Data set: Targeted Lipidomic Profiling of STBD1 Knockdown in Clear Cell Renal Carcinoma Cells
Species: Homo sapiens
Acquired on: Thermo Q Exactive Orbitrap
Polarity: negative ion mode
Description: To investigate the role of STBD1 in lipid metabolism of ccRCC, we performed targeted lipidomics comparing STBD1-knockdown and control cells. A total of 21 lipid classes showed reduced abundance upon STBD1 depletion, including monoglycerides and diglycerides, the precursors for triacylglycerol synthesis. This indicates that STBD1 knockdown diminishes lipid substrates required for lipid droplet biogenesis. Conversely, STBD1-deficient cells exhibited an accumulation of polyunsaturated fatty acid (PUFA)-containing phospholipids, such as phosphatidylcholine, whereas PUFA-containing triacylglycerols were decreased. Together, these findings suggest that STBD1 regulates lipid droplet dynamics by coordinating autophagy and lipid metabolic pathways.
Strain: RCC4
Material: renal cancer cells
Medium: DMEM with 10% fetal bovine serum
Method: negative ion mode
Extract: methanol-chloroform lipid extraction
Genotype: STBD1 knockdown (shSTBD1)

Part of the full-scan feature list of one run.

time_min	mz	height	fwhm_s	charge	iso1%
11.48	203.9406	1.9e4	34	-	-
11.48	948.5868	1.7e4	16	-	-
11.48	314.2422	1.6e4	25	-	-
11.50	1700.2855	2.0e5	7	1	82
11.50	844.6435	2.0e5	16	1	50
11.50	786.5193	1.8e5	11	1	64
11.50	1000.5087	1.3e5	15	1	56
11.50	1130.7026	1.2e5	7	1	48
11.50	822.6026	1.1e5	18	1	42
11.50	813.5400	9.5e4	11	1	39
11.50	858.5186	8.5e4	10	1	62
11.50	1480.1081	8.0e4	8	1	87
11.50	922.4937	7.4e4	11	1	48
11.50	1458.1261	7.3e4	7	1	109
11.50	874.5964	7.3e4	8	1	50
11.50	866.6733	7.2e4	6	1	63
11.50	1068.4956	6.5e4	11	1	65
11.50	1142.6718	5.6e4	7	1	69
11.50	910.5263	5.5e4	10	1	49
11.50	845.6809	5.2e4	8	-	-
11.50	766.5769	4.5e4	11	1	50
11.50	1062.4807	3.6e4	13	-	-
11.50	1136.4845	3.6e4	11	-	-
11.50	990.4822	3.6e4	15	1	55
11.50	1503.1922	2.9e4	7	-	-
11.50	220.1466	2.9e4	47	-	-
11.50	708.6159	2.5e4	8	-	-
11.50	846.5626	2.4e4	10	-	-
11.50	880.5122	2.4e4	8	-	-
11.50	882.5263	2.4e4	18	-	-
11.50	243.1237	2.2e4	42	-	-
11.50	956.6083	2.1e4	13	-	-
11.50	309.1712	1.8e4	26	-	-
11.50	253.1445	1.8e4	34	-	-
11.50	219.0871	1.7e4	11	-	-
11.50	237.1083	1.7e4	21	-	-
11.50	257.9391	1.6e4	44	-	-
11.50	948.5012	1.6e4	8	-	-
11.53	944.7039	1.8e5	8	1	59
11.53	854.5068	1.2e5	11	1	56
11.53	926.5055	7.2e4	10	1	56
11.53	994.4923	6.1e4	10	1	43
11.53	339.2332	4.2e4	101	-	-
11.53	727.5574	3.2e4	8	-	-
11.53	1116.6518	3.0e4	6	-	-
11.53	987.4750	3.0e4	10	-	-
11.53	848.5141	2.7e4	8	-	-
11.53	377.2730	2.5e4	52	-	-
11.53	978.5119	1.7e4	11	-	-
11.53	431.2594	1.6e4	23	-	-
11.53	489.2778	1.5e4	31	-	-
11.56	1126.6851	1.4e5	6	1	46
11.56	1048.6683	6.0e4	6	-	-
11.56	810.6019	3.4e4	24	-	-
11.56	295.2281	2.9e4	148	-	-
11.56	249.1744	2.3e4	10	-	-
11.56	1055.4630	2.2e4	8	-	-
11.56	912.6320	2.1e4	20	-	-
11.56	776.5464	2.0e4	37	-	-
11.56	327.2179	1.8e4	52	-	-
11.58	1248.7813	1.4e5	8	1	71
11.58	656.5159	1.0e5	8	-	-
11.58	840.5358	6.3e4	8	1	56
11.58	690.6045	5.4e4	10	-	-
11.58	818.5951	4.2e4	11	1	35
11.58	908.5237	3.7e4	11	-	-
11.58	680.5769	2.4e4	15	-	-
11.58	823.7656	2.2e4	55	-	-
11.58	976.5108	2.1e4	7	-	-
11.58	335.8914	2.1e4	50	-	-
11.58	205.9879	1.9e4	46	-	-
11.58	762.5198	1.8e4	7	-	-
11.58	231.9173	1.6e4	19	-	-
11.58	747.5672	1.5e4	7	-	-
11.61	772.5484	1.8e5	10	1	40
11.61	847.6486	1.4e5	10	-	-
11.61	797.6546	1.2e5	10	1	62
11.61	1129.6256	1.0e5	10	1	56
11.61	1170.7652	9.8e4	8	1	73
11.61	849.6485	8.4e4	11	1	33
11.61	647.4850	5.9e4	7	-	-
11.61	874.6662	4.6e4	10	1	45
11.61	1042.7399	4.1e4	7	-	-
11.61	1316.7673	4.1e4	7	-	-
11.61	987.6324	3.8e4	15	1	42
11.61	960.5951	3.3e4	18	1	60
11.61	1055.6205	3.1e4	8	1	55
11.61	674.5022	3.1e4	11	-	-
11.61	1123.6085	2.8e4	13	-	-
11.61	824.5763	2.7e4	26	-	-
11.61	893.6088	2.3e4	13	-	-
11.61	1119.5951	2.3e4	16	-	-
11.61	1265.5985	2.1e4	15	-	-
11.61	241.9461	1.7e4	33	-	-
11.64	756.5903	1.6e5	23	1	41
11.64	1061.6381	1.3e5	11	1	74
11.64	915.6348	9.2e4	11	1	67
11.64	983.6218	6.1e4	13	-	-
11.64	1051.6097	5.0e4	13	1	63
11.64	971.6531	2.6e4	8	-	-
11.64	942.6507	2.5e4	8	-	-
11.64	868.5981	1.7e4	13	-	-
11.64	1191.5960	1.7e4	10	-	-
11.64	1265.9819	1.7e4	19	-	-
11.64	830.5054	1.7e4	8	-	-
11.64	227.0923	1.6e4	15	-	-
11.67	890.5516	3.6e4	23	1	60
11.67	1197.6126	3.5e4	16	1	72
11.67	225.8970	3.2e4	54	-	-
11.67	1543.2473	2.5e4	8	-	-
11.67	378.1538	2.4e4	46	-	-
11.67	958.5378	2.3e4	18	-	-
11.67	275.8797	1.9e4	21	-	-
11.67	1465.9700	1.7e4	16	-	-
11.69	682.5314	1.2e5	8	-	-
11.69	934.5375	1.1e5	13	1	55
11.69	902.6096	7.9e4	13	1	50
11.69	673.5005	5.2e4	8	-	-
11.69	239.9028	5.0e4	19	-	-
11.69	856.5224	4.6e4	10	1	42
11.69	970.5975	4.5e4	11	1	65
11.69	873.6212	4.2e4	8	-	-
11.69	1035.6216	4.1e4	13	1	65
11.69	815.5542	3.7e4	8	-	-
11.69	889.6208	3.4e4	10	-	-
11.69	912.5947	3.0e4	13	1	72
11.69	1070.5083	2.8e4	10	-	-
11.69	957.6066	2.7e4	10	-	-
11.69	822.6366	2.6e4	6	-	-
11.69	928.5199	2.6e4	16	-	-
11.69	247.9828	2.0e4	16	-	-
11.69	925.5122	2.0e4	6	-	-
11.69	367.9069	1.9e4	15	-	-
11.69	362.1670	1.5e4	13	-	-
11.69	996.5051	1.5e4	6	-	-
11.72	967.6352	1.0e5	11	1	62
11.72	1192.7944	7.6e4	6	-	-
11.72	1002.5210	5.8e4	8	1	41
11.72	716.5607	3.2e4	10	-	-
11.72	1103.6100	2.7e4	8	-	-
11.72	860.5340	2.4e4	10	-	-
11.72	231.8710	1.9e4	16	-	-
11.72	902.5658	1.7e4	8	-	-
11.74	626.5736	7.7e4	6	-	-
11.74	847.6099	5.2e4	8	1	32
11.74	1003.5705	1.8e4	10	-	-
11.74	876.6276	1.8e4	10	-	-
11.74	299.2230	1.6e4	32	-	-
11.74	325.8624	1.6e4	15	-	-
11.77	928.6270	1.3e5	15	1	55
11.77	954.6428	8.0e4	16	1	63
11.77	910.6594	7.0e4	10	1	48
11.77	996.6127	6.3e4	21	1	65
11.77	708.5476	5.7e4	8	-	-
11.77	936.6705	4.1e4	18	-	-
11.77	1064.6006	3.9e4	21	-	-
11.77	850.6143	3.8e4	23	1	50
11.77	699.5150	3.8e4	24	-	-
11.77	883.6924	3.8e4	10	-	-
11.77	1129.7474	3.5e4	10	1	64
11.77	248.9836	3.2e4	15	-	-
11.77	371.9012	2.1e4	19	-	-
11.77	973.5886	2.1e4	13	-	-
11.77	1090.6187	2.1e4	6	-	-
11.77	877.6299	1.9e4	11	-	-
11.77	217.8652	1.6e4	10	-	-
11.77	726.5403	1.5e4	15	-	-
11.80	1166.7787	1.7e5	6	1	59
11.80	1022.6320	4.3e4	11	1	61
11.80	837.6096	4.1e4	8	-	-
11.80	1234.7655	4.1e4	6	-	-
11.80	229.9203	2.2e4	18	-	-
11.80	905.6026	2.1e4	16	-	-
11.80	918.5958	1.8e4	8	-	-
11.80	265.8511	1.6e4	11	-	-
11.80	257.2124	1.6e4	16	-	-
11.83	816.6575	6.0e4	7	-	-
11.83	215.8681	2.6e4	15	-	-
11.85	1008.7121	1.8e5	7	1	61
11.85	1154.7158	1.1e5	7	-	-
11.85	743.6092	5.0e4	10	-	-
11.88	682.5813	1.6e5	6	-	-
11.88	972.7355	1.2e5	7	-	-
11.88	1494.9420	1.1e5	5	1	67
11.88	726.6255	6.6e4	8	-	-
11.88	1076.7004	5.6e4	7	-	-
11.88	716.5975	5.5e4	11	-	-
11.88	669.5797	4.9e4	6	-	-
11.88	580.8663	2.8e4	10	-	-
11.91	746.5697	2.1e5	10	1	60
11.91	1060.7127	1.6e5	7	-	-
11.91	1021.5768	1.1e5	6	1	56
11.91	939.6489	1.1e5	6	1	51
11.91	706.5607	9.3e4	7	1	72
11.91	674.4913	8.5e4	7	-	-
11.91	943.5614	6.6e4	8	-	-
11.91	672.4941	5.4e4	8	-	-
11.91	814.5575	4.9e4	12	-	-
11.91	233.1028	3.4e4	29	-	-
11.91	1163.7495	3.2e4	23	-	-
11.91	1189.7670	3.1e4	26	-	-
11.91	201.1492	2.9e4	174	-	-
11.91	864.6490	2.7e4	28	-	-
11.91	207.1386	2.1e4	112	-	-
11.91	297.2073	2.1e4	32	-	-
11.91	241.1080	2.0e4	24	-	-
11.91	298.8873	1.8e4	11	-	-
11.91	222.8777	1.7e4	11	-	-
11.91	253.1809	1.6e4	13	-	-
11.93	853.6712	1.6e5	8	-	-
11.93	980.6181	1.5e5	8	1	46
11.93	953.5897	1.4e5	6	1	77
11.93	1058.6355	1.3e5	8	1	47
11.93	880.6718	1.1e5	6	1	44
11.93	1291.8622	9.2e4	8	1	92
11.93	984.6286	7.8e4	11	-	-
11.93	898.6971	6.5e4	6	1	61
11.93	938.6338	5.8e4	10	-	-
11.93	948.6797	4.9e4	10	-	-
11.93	677.5838	4.3e4	6	-	-
11.93	889.6621	3.2e4	15	-	-
11.93	240.9285	3.2e4	15	-	-
11.93	884.6856	2.9e4	7	-	-
11.93	474.3098	2.3e4	39	-	-
11.93	434.8624	2.0e4	41	-	-
11.93	257.1395	1.8e4	66	-	-
11.93	272.2313	1.7e4	32	-	-
11.96	317.9515	3.6e4	11	-	-
11.96	213.1493	3.3e4	18	-	-
11.96	239.1287	3.1e4	24	-	-
11.96	400.9091	2.6e4	15	-	-
11.96	269.1760	2.6e4	28	-	-
11.96	237.1081	1.9e4	10	-	-
11.99	862.5776	1.5e5	7	1	46
11.99	1383.8734	6.3e4	6	-	-
11.99	1044.5362	4.4e4	11	-	-
11.99	294.9528	4.0e4	21	-	-
11.99	421.2268	4.0e4	6	-	-
11.99	312.2053	3.4e4	91	-	-
11.99	1070.5514	3.3e4	15	1	58
11.99	925.5498	3.0e4	11	-	-
11.99	270.2156	2.9e4	18	-	-
11.99	364.8780	2.5e4	26	-	-
11.99	255.1966	2.0e4	80	-	-
11.99	227.1651	1.9e4	15	-	-
12.01	848.6156	1.8e5	8	1	44
12.01	742.5758	1.7e5	11	1	44
12.01	724.5254	1.6e5	8	1	50
12.01	780.5938	1.5e5	10	1	41
12.01	1030.7417	1.4e5	6	1	87
12.01	908.5614	9.8e4	13	1	53
12.01	912.6711	9.6e4	21	1	51
12.01	644.5989	9.4e4	7	1	49
12.01	976.5491	7.6e4	11	1	59
12.01	729.6150	7.5e4	7	1	54
12.01	696.6157	5.9e4	16	-	-
12.01	830.5471	4.0e4	13	-	-
12.01	857.5641	3.7e4	8	-	-
12.01	856.5616	3.6e4	13	-	-
12.01	916.6050	3.5e4	8	-	-
12.01	1112.5231	2.7e4	10	-	-
12.01	871.6267	2.6e4	7	-	-
12.01	848.5795	2.5e4	18	-	-
12.01	1190.7698	2.5e4	20	-	-
12.01	810.5279	1.8e4	56	-	-
12.04	726.5231	1.9e5	8	1	42
12.04	880.6895	1.7e5	7	-	-
12.04	934.5778	1.2e5	15	1	55
12.04	870.6618	8.9e4	8	-	-
12.04	1002.5650	6.6e4	20	1	55
12.04	1063.6515	6.4e4	11	1	68
12.04	1337.8690	5.5e4	7	-	-
12.04	779.4929	4.0e4	7	-	-
12.04	851.6621	3.5e4	7	1	81
12.04	810.5632	2.6e4	7	-	-
12.04	379.2689	2.5e4	77	-	-
12.04	768.5922	2.5e4	23	-	-
12.04	929.6293	2.4e4	10	-	-
12.04	1131.7640	2.4e4	7	-	-
12.04	992.5345	2.2e4	12	-	-
12.07	778.5659	1.9e5	7	1	58
12.07	995.6639	1.3e5	10	1	71
12.07	1072.7128	9.3e4	6	-	-
12.07	698.5100	6.7e4	7	-	-
12.07	1095.7452	5.5e4	6	1	61
12.07	799.6711	4.2e4	10	-	-
12.07	958.7205	3.9e4	6	-	-
12.07	985.6353	3.7e4	21	-	-
12.07	1131.6400	3.7e4	10	1	64
12.07	248.9866	3.3e4	51	-	-
12.07	701.5104	3.1e4	7	-	-
12.07	1140.6984	2.3e4	6	-	-
12.07	832.6457	2.1e4	8	-	-
12.07	1028.5796	1.8e4	10	-	-
12.10	824.6183	1.5e5	15	1	65
12.10	806.6103	8.5e4	6	1	76
12.10	1036.7521	6.5e4	6	-	-
12.10	994.6994	6.0e4	6	-	-
12.10	918.6550	2.5e4	10	-	-
12.10	791.4914	2.2e4	6	-	-
12.10	960.5928	2.0e4	15	-	-
12.10	279.8568	1.9e4	30	-	-
12.10	884.6391	1.8e4	16	-	-
12.12	901.6645	7.5e4	11	1	58
12.12	221.8423	3.9e4	17	-	-
12.12	797.6051	3.3e4	79	-	-
12.12	217.8653	1.5e4	11	-	-
12.15	947.6598	6.7e4	7	1	62
12.15	744.5918	5.6e4	11	1	45
12.15	229.9204	2.4e4	16	-	-
12.15	1037.6390	2.2e4	11	-	-
12.18	939.6884	3.0e4	21	-	-
12.18	248.9837	2.8e4	49	-	-
12.18	265.8511	2.0e4	11	-	-
12.18	325.8625	1.9e4	10	-	-
12.18	205.8395	1.7e4	11	-	-
12.21	1221.8211	9.8e4	8	1	73
12.21	219.8452	5.0e4	18	-	-
12.21	782.6097	4.7e4	10	1	46
12.21	871.6952	4.1e4	21	-	-
12.21	771.6396	3.7e4	10	-	-
12.21	697.5443	3.3e4	8	-	-
12.21	1175.8168	2.7e4	7	-	-
12.21	315.8337	1.7e4	11	-	-
12.21	640.8406	1.7e4	11	-	-
12.23	1206.8107	1.4e5	7	1	73
12.23	858.6242	4.2e4	18	1	58
12.23	1274.7982	4.0e4	7	-	-
12.26	716.6210	5.2e4	8	-	-
12.26	808.6248	4.2e4	8	-	-
12.26	700.5278	4.0e4	13	-	-
12.26	706.5916	3.7e4	7	-	-
12.26	981.6536	1.7e4	15	-	-
12.26	605.8882	1.6e4	43	-	-
12.29	845.6786	1.8e5	11	-	-
12.29	683.5956	1.5e5	20	1	40
12.29	780.5836	1.1e5	8	1	70
12.29	1197.7847	7.5e4	8	1	70
12.29	696.6150	5.2e4	7	-	-
12.29	907.7002	4.2e4	7	-	-
12.29	764.5812	2.1e4	20	-	-
12.29	222.8779	2.0e4	49	-	-
12.29	1082.7500	1.8e4	12	-	-
12.32	890.6091	2.0e5	7	1	58
12.32	754.5665	2.0e5	7	1	45
12.32	914.6463	2.0e5	7	1	68
12.32	1238.7524	1.7e5	7	1	61
12.32	895.6988	1.5e5	7	1	54
12.32	933.6917	1.5e5	8	1	51
12.32	1134.7880	1.4e5	7	1	82
12.32	1384.7562	1.2e5	7	1	62
12.32	982.6328	6.9e4	7	1	65
12.32	941.6652	6.8e4	7	-	-
12.32	1060.6493	6.1e4	8	1	50
12.32	1452.7454	5.9e4	7	1	94
12.32	1306.7401	5.2e4	7	1	90
12.32	1332.7390	4.6e4	7	-	-
12.32	1264.7529	4.0e4	5	1	103
12.32	1374.7279	3.8e4	7	-	-
12.32	512.8789	3.5e4	44	-	-
12.32	267.1968	2.9e4	23	-	-
12.32	946.5833	2.3e4	7	-	-
12.32	241.1081	2.3e4	31	-	-
12.32	498.9149	2.1e4	56	-	-
12.32	906.6188	1.9e4	10	-	-
12.32	309.2075	1.9e4	20	-	-
12.34	956.6142	5.7e4	10	1	62
12.34	637.5894	4.4e4	7	-	-
12.34	1024.6026	3.1e4	8	-	-
12.34	264.0303	3.0e4	190	-	-
12.34	401.9257	2.7e4	44	-	-
12.34	891.6689	2.2e4	13	-	-
12.34	370.8870	1.6e4	33	-	-
12.34	303.1453	1.6e4	26	-	-
12.37	700.6023	1.8e5	8	1	52
12.37	784.6680	1.8e5	7	1	40
12.37	888.6316	1.6e5	7	1	45
12.37	864.5941	1.2e5	8	1	51
12.37	727.6215	9.4e4	7	-	-
12.37	444.8913	4.3e4	39	-	-
12.37	300.9024	2.7e4	54	-	-
12.37	247.9828	2.2e4	47	-	-
12.37	228.1603	2.2e4	18	-	-
12.37	487.3224	2.0e4	54	-	-
12.37	341.2700	1.9e4	49	-	-
12.37	226.9661	1.8e4	44	-	-
12.37	648.8550	1.7e4	28	-	-
12.37	228.9026	1.5e4	47	-	-
12.37	905.6180	1.5e4	12	-	-
12.40	692.6205	2.1e5	15	1	49
12.40	682.5922	1.5e5	16	-	-
12.40	806.5984	8.1e4	18	-	-
12.40	848.6183	7.9e4	7	1	54
12.40	709.6109	7.0e4	16	-	-
12.40	882.7041	4.9e4	8	1	58
12.40	740.6424	3.5e4	8	1	68
12.40	500.8532	3.4e4	56	-	-
12.40	580.8666	2.6e4	52	-	-
12.40	726.5419	2.0e4	11	-	-
12.40	757.6266	1.7e4	10	-	-
